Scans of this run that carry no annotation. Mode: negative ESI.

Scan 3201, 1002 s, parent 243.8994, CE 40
61.9868 (999), 115.9194 (221), 151.9125 (25), 158.9745 (41), 197.9058 (201), 243.8998 (236)

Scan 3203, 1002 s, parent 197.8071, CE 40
61.9868 (999), 68.9942 (34), 103.9751 (80), 112.9842 (54), 160.8412 (86), 162.8381 (256), 197.8074 (143)

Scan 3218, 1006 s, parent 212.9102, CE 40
68.9942 (44), 112.9842 (41), 118.9229 (999), 192.9896 (32), 212.9105 (242)

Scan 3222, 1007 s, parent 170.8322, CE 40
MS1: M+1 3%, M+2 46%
61.9868 (325), 70.0164 (27), 92.9942 (106), 104.9941 (150), 111.0802 (24), 120.9893 (50), 124.8934 (31), 125.8912 (27), 127.0755 (35), 130.9939 (20), 142.9913 (108), 150.9991 (32), 170.8324 (999)

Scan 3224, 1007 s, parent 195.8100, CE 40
61.9868 (999), 149.8573 (56), 158.8453 (21), 160.8411 (874), 195.8104 (358)

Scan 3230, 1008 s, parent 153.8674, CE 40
56.5891 (16), 61.9868 (65), 66.8409 (14), 74.5469 (15), 83.6404 (17), 92.2606 (15), 103.6551 (18), 153.8676 (999)

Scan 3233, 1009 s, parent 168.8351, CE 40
63.9441 (25), 71.0488 (33), 77.0599 (29), 92.9944 (72), 97.0645 (32), 115.9192 (41), 120.9895 (59), 125.0600 (41), 125.0958 (92), 128.9943 (73), 148.9842 (48), 168.8353 (999)

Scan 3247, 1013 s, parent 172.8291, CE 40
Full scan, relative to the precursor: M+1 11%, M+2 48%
57.0330 (14), 59.0122 (24), 61.9868 (225), 75.9370 (9), 83.0488 (20), 85.0278 (17), 85.0644 (10), 87.0069 (28), 104.9945 (30), 111.0437 (34), 111.0803 (97), 120.9797 (10), 125.8909 (15), 126.8891 (32), 127.1110 (11), 127.8721 (28), 128.8794 (35), 129.0547 (26), 129.0905 (21), 132.9805 (12), 132.9894 (33), 144.9602 (14), 152.9958 (21), 155.0337 (16), 172.8298 (999)

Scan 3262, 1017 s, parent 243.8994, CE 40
61.9868 (999), 115.9194 (186), 119.9224 (23), 151.9124 (21), 158.9745 (34), 197.9058 (205), 243.8998 (253)

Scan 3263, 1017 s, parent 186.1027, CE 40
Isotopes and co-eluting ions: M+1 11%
57.9740 (33), 61.9868 (124), 99.9242 (34), 100.9445 (55), 111.8930 (35), 115.9193 (999), 116.9193 (42), 116.9272 (27), 127.8881 (72), 142.8967 (25), 158.8918 (22), 170.0714 (37), 184.0425 (21), 186.1026 (222)

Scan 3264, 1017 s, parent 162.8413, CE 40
61.9868 (110), 66.0910 (37), 68.9941 (58), 71.0319 (39), 91.0174 (111), 92.9942 (585), 94.9932 (47), 116.9196 (846), 118.9231 (72), 118.9911 (320), 119.0124 (75), 119.0492 (47), 142.9237 (56), 142.9917 (306), 162.8411 (999)

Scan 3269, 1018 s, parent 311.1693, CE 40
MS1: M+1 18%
68.9940 (13), 69.9208 (15), 115.9184 (15), 119.0489 (15), 183.0114 (423), 197.0266 (34), 202.9929 (13), 216.0096 (22), 250.9949 (22), 290.9824 (14), 311.1689 (999)

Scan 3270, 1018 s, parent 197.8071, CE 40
61.9868 (999), 68.9942 (24), 103.9750 (54), 112.9841 (35), 160.8411 (173), 162.8382 (450), 197.8073 (202)

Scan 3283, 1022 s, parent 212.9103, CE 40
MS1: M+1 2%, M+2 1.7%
68.9942 (48), 112.9840 (48), 118.9229 (999), 192.9905 (43), 212.9105 (246)

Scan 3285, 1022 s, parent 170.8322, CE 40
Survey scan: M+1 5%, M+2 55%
61.9868 (294), 79.9558 (24), 82.9924 (44), 92.9942 (114), 101.0859 (23), 104.9945 (124), 120.9894 (57), 124.8934 (29), 125.8909 (28), 130.9938 (22), 142.9914 (95), 144.0193 (25), 150.9998 (26), 170.8324 (999)

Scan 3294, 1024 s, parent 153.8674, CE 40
50.1419 (16), 52.4326 (15), 53.1034 (17), 57.5454 (17), 61.9868 (39), 89.4579 (16), 90.7794 (15), 109.6136 (18), 144.3273 (16), 153.8676 (999)

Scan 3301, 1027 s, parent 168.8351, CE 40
69.8970 (48), 71.0485 (27), 75.1037 (25), 92.9942 (52), 97.0643 (29), 115.9192 (34), 120.9904 (31), 125.0963 (60), 128.9943 (76), 141.0907 (28), 148.9849 (49), 149.0010 (54), 168.8353 (999)

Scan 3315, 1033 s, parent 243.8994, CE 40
61.9868 (999), 115.9194 (169), 151.9124 (23), 158.9745 (25), 197.9058 (209), 243.8998 (223)

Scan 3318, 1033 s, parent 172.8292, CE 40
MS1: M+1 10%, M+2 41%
61.9868 (298), 83.0487 (16), 87.0072 (29), 104.9944 (54), 111.0438 (24), 111.0799 (107), 126.1291 (16), 126.8890 (29), 127.8725 (35), 128.8797 (45), 129.0542 (47), 129.0912 (27), 132.9893 (51), 152.9954 (45), 165.2168 (17), 172.8298 (999)

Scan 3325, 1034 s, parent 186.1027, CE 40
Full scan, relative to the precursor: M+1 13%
57.9742 (32), 61.9868 (126), 99.9241 (44), 100.9447 (69), 111.8931 (31), 115.9194 (999), 116.9195 (47), 116.9271 (22), 116.9938 (21), 125.0960 (20), 127.8884 (47), 170.0715 (42), 186.1028 (251)

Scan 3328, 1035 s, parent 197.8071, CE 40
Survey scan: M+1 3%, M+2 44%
61.9868 (999), 68.9941 (35), 103.9751 (84), 112.9844 (40), 160.8411 (246), 162.8382 (640), 197.8074 (340)

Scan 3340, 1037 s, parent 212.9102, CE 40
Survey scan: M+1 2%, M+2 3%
68.9941 (35), 112.9844 (36), 118.9229 (999), 192.9898 (25), 212.9105 (252)

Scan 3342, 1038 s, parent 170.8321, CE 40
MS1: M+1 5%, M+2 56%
61.9868 (268), 79.9486 (19), 92.9943 (92), 104.9944 (121), 120.9893 (26), 124.8933 (48), 125.8912 (26), 127.0756 (27), 130.9935 (25), 142.9914 (107), 150.9989 (23), 170.8324 (999)

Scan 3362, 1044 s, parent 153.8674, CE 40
68.9946 (18), 71.1013 (16), 153.8676 (999)

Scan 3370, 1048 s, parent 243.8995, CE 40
61.9868 (999), 115.9194 (90), 151.9125 (22), 197.9058 (212), 243.8998 (223)

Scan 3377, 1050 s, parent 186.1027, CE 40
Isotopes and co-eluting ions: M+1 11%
55.0291 (21), 60.9334 (20), 61.9869 (144), 99.9245 (39), 100.9445 (53), 107.9724 (21), 115.9193 (999), 116.9200 (42), 116.9270 (32), 116.9948 (41), 125.0956 (34), 127.8882 (33), 142.8964 (34), 145.0758 (25), 166.9918 (32), 170.0715 (97), 184.0427 (59), 186.1029 (519)

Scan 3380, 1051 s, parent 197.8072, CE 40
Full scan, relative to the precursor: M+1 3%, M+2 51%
61.9868 (524), 160.8411 (385), 162.8382 (999), 197.8074 (589)

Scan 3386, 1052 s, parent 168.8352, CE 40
63.0727 (23), 69.0455 (29), 92.9941 (70), 100.9454 (29), 115.9194 (36), 119.0098 (28), 120.9894 (58), 125.0963 (69), 128.9945 (81), 141.0896 (26), 168.8353 (999)

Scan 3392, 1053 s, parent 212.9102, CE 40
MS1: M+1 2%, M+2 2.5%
68.9941 (44), 112.9843 (41), 118.9229 (999), 192.9895 (42), 212.9104 (264)

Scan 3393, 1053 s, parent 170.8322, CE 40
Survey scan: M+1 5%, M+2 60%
61.9868 (223), 73.8763 (18), 92.9942 (78), 102.9988 (19), 104.9942 (104), 120.9890 (39), 123.8819 (21), 127.0760 (21), 134.8634 (20), 142.9914 (54), 150.9997 (34), 170.8323 (999)

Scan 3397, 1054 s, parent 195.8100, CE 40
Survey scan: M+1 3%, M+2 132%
61.9868 (212), 160.8411 (999), 195.8104 (408)

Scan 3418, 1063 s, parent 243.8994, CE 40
61.9868 (999), 115.9194 (101), 151.9124 (22), 197.9058 (227), 243.8998 (238)

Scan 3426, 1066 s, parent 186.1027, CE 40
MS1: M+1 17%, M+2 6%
61.9867 (123), 81.9676 (34), 92.9940 (38), 99.9244 (44), 100.9447 (64), 112.0496 (39), 115.9194 (999), 116.9197 (58), 116.9943 (89), 127.8883 (44), 138.0254 (40), 142.8968 (42), 145.0754 (58), 158.8916 (57), 170.0713 (169), 184.0424 (59), 186.1028 (958)

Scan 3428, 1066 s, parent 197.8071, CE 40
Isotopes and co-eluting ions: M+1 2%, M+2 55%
61.9868 (186), 160.8411 (365), 162.8381 (999), 197.8074 (506)

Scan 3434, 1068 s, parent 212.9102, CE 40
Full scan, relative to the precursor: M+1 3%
68.9942 (37), 112.9843 (50), 118.9229 (999), 192.9897 (52), 212.9107 (210)

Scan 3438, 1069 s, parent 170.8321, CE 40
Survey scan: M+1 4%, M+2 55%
61.9869 (252), 92.9942 (118), 99.0803 (26), 104.9946 (254), 120.9899 (34), 124.8935 (37), 130.9934 (46), 142.9916 (130), 149.1569 (29), 150.9994 (33), 170.8323 (999)

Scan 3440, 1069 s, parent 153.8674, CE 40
61.2989 (18), 61.9868 (33), 66.2756 (15), 70.2950 (15), 98.1518 (17), 153.8676 (999)

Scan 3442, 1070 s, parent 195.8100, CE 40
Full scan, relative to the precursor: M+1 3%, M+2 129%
61.9868 (104), 160.8411 (999), 195.8103 (414)

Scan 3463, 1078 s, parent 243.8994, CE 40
61.9868 (999), 115.9194 (139), 151.9128 (21), 158.9744 (25), 197.9058 (196), 243.8998 (219)

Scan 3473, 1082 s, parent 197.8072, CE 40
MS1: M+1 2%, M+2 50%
61.9868 (118), 160.8411 (375), 162.8381 (999), 197.8074 (530)

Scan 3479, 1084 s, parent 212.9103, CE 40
68.9941 (41), 112.9840 (38), 116.9942 (28), 118.9229 (999), 164.9959 (26), 172.9852 (23), 192.9896 (68), 193.0070 (21), 212.9106 (257)

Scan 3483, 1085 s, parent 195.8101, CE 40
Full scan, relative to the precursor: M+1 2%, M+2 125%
61.9868 (52), 160.8412 (999), 195.8104 (355)

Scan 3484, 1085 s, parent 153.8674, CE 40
61.9869 (20), 77.8875 (18), 131.1222 (15), 153.8676 (999)

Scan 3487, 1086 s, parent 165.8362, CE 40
89.9240 (45), 122.0601 (32), 165.8364 (999)

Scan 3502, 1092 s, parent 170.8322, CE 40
61.9867 (147), 92.9944 (78), 104.9944 (83), 120.9892 (36), 122.8528 (22), 127.0750 (37), 142.9914 (82), 151.0001 (22), 170.8323 (999)

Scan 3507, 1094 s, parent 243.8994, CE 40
61.9868 (999), 115.9193 (163), 151.9123 (26), 158.9743 (32), 197.9057 (202), 243.8998 (221)

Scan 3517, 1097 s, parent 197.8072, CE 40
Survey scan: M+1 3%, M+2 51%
61.9868 (60), 160.8412 (356), 162.8381 (999), 197.8074 (635)

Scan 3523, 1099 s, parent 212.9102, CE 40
68.9942 (39), 112.9841 (42), 116.9943 (24), 118.9229 (999), 173.0009 (22), 180.8574 (22), 192.9895 (74), 212.9104 (215)

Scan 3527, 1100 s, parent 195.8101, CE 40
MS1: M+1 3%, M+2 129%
61.9868 (41), 158.8457 (21), 160.8411 (999), 195.8104 (370)

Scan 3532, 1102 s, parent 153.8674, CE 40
62.3673 (12), 69.6843 (24), 109.4699 (13), 123.5259 (12), 153.8676 (999)

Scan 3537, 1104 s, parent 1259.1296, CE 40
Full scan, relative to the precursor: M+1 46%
183.1017 (17), 243.0017 (5), 268.1669 (6), 575.4822 (7), 732.6694 (5), 1253.4841 (6), 1259.1296 (999)

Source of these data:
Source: Mus musculus
Instrument: Thermo Q Exactive Plus Orbitrap
Sample: genotype: Fgf21 floxed control (wild type); treatment: sham surgery (control); time: 3 days post-surgery; method: negative ion mode, reversed phase C18; material: heart; surgery: Sham
Study: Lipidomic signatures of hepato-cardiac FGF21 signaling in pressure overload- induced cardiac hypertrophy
